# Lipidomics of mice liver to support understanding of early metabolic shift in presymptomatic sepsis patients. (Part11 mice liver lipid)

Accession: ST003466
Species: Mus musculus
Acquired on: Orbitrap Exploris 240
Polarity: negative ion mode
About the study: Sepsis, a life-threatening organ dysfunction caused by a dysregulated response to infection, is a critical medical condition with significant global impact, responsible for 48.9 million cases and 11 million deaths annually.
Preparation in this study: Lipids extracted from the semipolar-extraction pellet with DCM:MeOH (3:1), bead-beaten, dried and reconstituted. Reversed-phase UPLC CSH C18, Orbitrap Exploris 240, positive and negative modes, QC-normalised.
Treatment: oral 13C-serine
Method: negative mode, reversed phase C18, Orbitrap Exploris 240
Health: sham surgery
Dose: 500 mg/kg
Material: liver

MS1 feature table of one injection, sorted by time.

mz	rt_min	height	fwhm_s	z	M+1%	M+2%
1028.462	10.50	1.5e5	12	-	-	-
996.501	10.50	1.5e5	15	-	-	-
919.495	10.50	1.4e5	16	-	-	-
1101.213	10.50	1.4e5	16	-	-	-
1049.452	10.50	1.1e5	14	-	-	-
1153.130	10.50	8.3e4	7	-	-	-
277.184	10.50	8.2e4	16	-	-	-
1016.427	10.50	7.1e4	17	-	-	-
1177.151	10.50	6.5e4	7	-	-	-
249.978	10.51	3.3e5	3	-	-	-
235.926	10.51	2.9e5	3	-	-	-
225.897	10.51	2.2e5	3	-	-	-
892.484	10.51	2.1e5	16	1	61	-
1021.219	10.51	1.8e5	10	1	52	-
888.470	10.51	1.5e5	7	-	-	-
751.458	10.51	1.5e5	18	1	45	-
1038.424	10.51	1.0e5	17	-	-	-
960.473	10.51	9.0e4	17	-	-	-
1058.473	10.51	8.8e4	15	-	-	-
984.456	10.51	8.1e4	14	-	-	-
878.515	10.51	7.2e4	7	-	-	-
1110.416	10.51	6.7e4	16	-	-	-
1024.444	10.51	6.3e4	18	-	-	-
1150.128	10.51	6.1e4	7	-	-	-
954.457	10.52	2.5e5	16	-	-	-
970.438	10.52	1.7e5	14	-	-	-
1164.121	10.52	1.0e5	13	1	107	-
972.513	10.52	9.8e4	16	-	-	-
1012.480	10.52	7.6e4	7	-	-	-
211.949	10.52	6.3e4	11	-	-	-
1107.110	10.53	2.9e5	14	-	-	-
1094.442	10.53	2.8e5	16	-	-	-
1105.113	10.53	2.6e5	16	-	-	-
1145.198	10.53	1.3e5	14	-	-	-
1120.136	10.53	1.1e5	13	-	-	-
1087.423	10.53	9.1e4	14	-	-	-
1064.489	10.53	8.2e4	5	-	-	-
449.312	10.53	7.9e4	8	-	-	-
422.229	10.53	6.6e4	8	-	-	-
543.223	10.53	6.4e4	8	-	-	-
1038.229	10.53	6.2e4	6	-	-	-
1021.457	10.53	6.2e4	5	-	-	-
970.501	10.55	2.9e5	16	-	-	-
1166.121	10.55	1.4e5	14	1	80	51
1147.198	10.55	1.3e5	14	1	77	-
1116.431	10.55	8.4e4	9	-	-	-
1090.433	10.55	7.6e4	5	-	-	-
997.505	10.55	7.5e4	14	-	-	-
265.148	10.55	6.6e4	21	-	-	-
1039.429	10.55	6.5e4	7	-	-	-
1050.449	10.55	6.1e4	7	-	-	-
760.354	10.55	5.9e4	5	-	-	-
465.247	10.56	1.0e5	9	-	-	-
1152.401	10.56	7.8e4	3	-	-	-
1044.434	10.56	5.9e4	5	-	-	-
1104.111	10.57	3.2e5	14	-	-	-
1108.109	10.57	2.4e5	15	-	-	-
1110.107	10.57	1.3e5	10	-	-	-
940.482	10.57	6.1e4	4	-	-	-
495.244	10.57	5.7e4	10	-	-	-
1146.199	10.58	1.4e5	9	-	-	-
860.541	10.59	2.0e5	9	1	60	21
348.984	10.59	7.4e4	7	-	-	-
1141.226	10.59	6.4e4	3	-	-	-
1230.417	10.59	5.9e4	7	-	-	-
1068.221	10.59	5.9e4	3	-	-	-
922.512	10.60	1.1e5	9	1	57	-
308.908	10.60	1.0e5	49	-	-	-
990.499	10.60	8.3e4	9	1	55	-
221.842	10.61	3.3e5	154	-	-	-
263.889	10.61	1.1e5	51	-	-	-
313.054	10.62	7.5e4	23	-	-	-
207.837	10.63	3.3e5	14	-	-	-
209.834	10.63	1.0e5	15	-	-	-
228.846	10.63	8.2e4	14	-	-	-
218.817	10.63	8.1e4	11	-	-	-
241.946	10.63	6.3e4	5	-	-	-
225.799	10.63	6.0e4	5	-	-	-
200.859	10.64	2.3e5	5	-	-	-
221.889	10.64	6.5e4	8	-	-	-
584.526	10.67	7.7e4	11	-	-	-
259.816	10.67	5.9e4	92	-	-	-
200.859	10.73	3.0e5	3	-	-	-
868.606	10.76	8.3e4	15	-	-	-
804.553	10.77	9.3e4	11	-	-	-
257.819	10.79	1.4e5	155	-	-	-
255.822	10.79	1.4e5	156	-	-	-
775.505	10.83	9.5e4	10	-	-	-
821.480	10.84	2.3e5	11	1	44	-
695.484	10.84	1.4e5	9	1	61	39
1144.446	10.84	6.0e4	9	-	-	-
1010.476	10.84	5.8e4	12	-	-	-
203.087	10.86	1.4e5	12	-	-	-
924.507	10.86	9.0e4	13	-	-	-
791.528	10.86	6.2e4	9	-	-	-
257.955	10.86	6.2e4	9	-	-	-
802.347	10.86	6.1e4	14	1	63	-
820.484	10.86	6.0e4	12	-	-	-
803.499	10.86	5.8e4	13	-	-	-
1008.470	10.87	2.9e5	12	-	-	-
880.606	10.87	2.6e5	12	-	-	-
704.515	10.87	1.9e5	10	-	-	-
252.997	10.87	1.9e5	26	-	-	-
749.479	10.87	1.8e5	9	-	-	-
722.502	10.87	1.6e5	9	1	43	-
801.500	10.87	1.6e5	11	-	-	-
772.502	10.87	1.5e5	10	-	-	-
827.455	10.87	1.4e5	8	1	44	-
894.487	10.87	1.3e5	12	1	58	-
421.226	10.87	1.2e5	14	1	21	-
274.960	10.87	8.4e4	19	-	-	-
1077.462	10.87	8.1e4	9	1	38	-
743.139	10.87	6.6e4	9	-	-	-
651.475	10.87	6.4e4	10	1	58	-
1139.432	10.87	6.3e4	12	-	-	-
1206.417	10.87	6.0e4	13	-	-	-
495.244	10.87	6.0e4	14	-	-	-
491.359	10.88	1.3e5	12	1	44	-
1486.087	10.88	1.2e5	9	1	103	-
946.438	10.88	7.8e4	14	-	-	-
1024.446	10.88	6.5e4	13	-	-	-
870.486	10.88	6.5e4	11	-	-	-
744.139	10.88	6.0e4	8	1	76	-
1200.399	10.88	6.0e4	13	-	-	-
502.138	10.89	2.2e5	19	-	-	-
799.347	10.89	1.6e5	15	1	55	79
856.525	10.89	1.6e5	12	-	-	-
504.135	10.89	1.5e5	19	1	25	-
492.109	10.89	1.3e5	40	-	-	-
512.166	10.89	1.3e5	11	1	23	44
796.398	10.89	1.1e5	7	1	36	46
929.472	10.89	9.4e4	4	-	-	-
804.575	10.89	8.2e4	5	-	-	-
933.463	10.89	6.1e4	12	-	-	-
830.376	10.89	6.0e4	13	1	49	-
818.591	10.90	3.0e5	12	1	47	-
800.497	10.90	3.0e5	12	-	-	-
840.507	10.90	2.7e5	11	1	45	-
862.486	10.90	1.8e5	12	1	57	-
827.511	10.90	1.8e5	12	1	40	-
1070.442	10.90	1.7e5	12	1	54	31
802.496	10.90	1.4e5	10	-	-	-
881.609	10.90	1.4e5	12	-	-	-
876.519	10.90	1.2e5	9	1	39	-
956.457	10.90	7.8e4	13	-	-	-
1001.453	10.90	7.6e4	11	-	-	-
208.977	10.90	7.6e4	18	-	-	-
925.510	10.90	7.0e4	9	1	88	-
890.473	10.90	6.4e4	9	1	59	59
936.472	10.90	5.7e4	12	1	81	-
494.245	10.91	2.5e5	19	-	-	-
779.479	10.91	1.9e5	11	1	26	-
946.501	10.91	1.7e5	12	1	68	-
1009.474	10.91	1.4e5	13	-	-	-
930.455	10.91	1.2e5	13	1	64	54
1138.430	10.91	1.2e5	12	-	-	-
868.485	10.91	1.1e5	12	1	61	-
924.594	10.91	1.1e5	13	-	-	-
805.535	10.91	9.2e4	9	1	65	-
924.458	10.91	9.0e4	9	-	-	-
750.481	10.91	8.8e4	9	-	-	-
565.281	10.91	8.7e4	24	-	-	-
905.516	10.91	8.1e4	12	-	-	-
1025.452	10.91	8.0e4	8	-	-	-
957.466	10.91	7.9e4	14	-	-	-
884.467	10.91	7.8e4	13	1	61	34
271.921	10.91	7.3e4	19	-	-	-
608.331	10.91	7.0e4	33	-	-	-
889.480	10.91	6.8e4	12	-	-	-
962.473	10.91	6.8e4	11	1	58	-
348.984	10.91	6.0e4	15	-	-	-
1066.432	10.91	5.9e4	13	-	-	-
1002.454	10.92	2.0e5	12	1	52	33
857.528	10.92	9.7e4	11	1	63	44
998.446	10.92	8.7e4	12	1	62	53
887.465	10.92	7.5e4	9	1	90	-
300.013	10.92	6.4e4	12	-	-	-
826.500	10.93	1.8e5	12	-	-	-
742.608	10.93	8.5e4	11	-	-	-
986.563	10.93	7.2e4	11	1	48	-
1025.161	10.93	6.7e4	11	1	86	-
992.494	10.93	6.5e4	11	-	-	-
201.071	10.93	6.1e4	14	-	-	-
535.288	10.93	6.0e4	21	-	-	-
1092.432	10.93	5.8e4	14	-	-	-
858.614	10.94	1.5e5	13	-	-	-
904.512	10.94	1.5e5	13	-	-	-
746.551	10.94	1.4e5	11	-	-	-
1076.459	10.94	1.2e5	13	-	-	-
972.499	10.94	7.4e4	13	-	-	-
203.082	10.94	6.8e4	14	-	-	-
958.463	10.94	5.9e4	11	-	-	-
1014.425	10.94	5.7e4	13	-	-	-
925.597	10.95	6.3e4	13	1	45	-
261.892	10.96	1.4e5	51	-	-	-
223.839	10.96	7.6e4	32	-	-	-
246.965	10.96	6.9e4	18	-	-	-
310.905	10.96	5.7e4	20	-	-	-
207.837	10.98	3.4e5	126	-	-	-
225.897	10.98	2.9e5	3	-	-	-
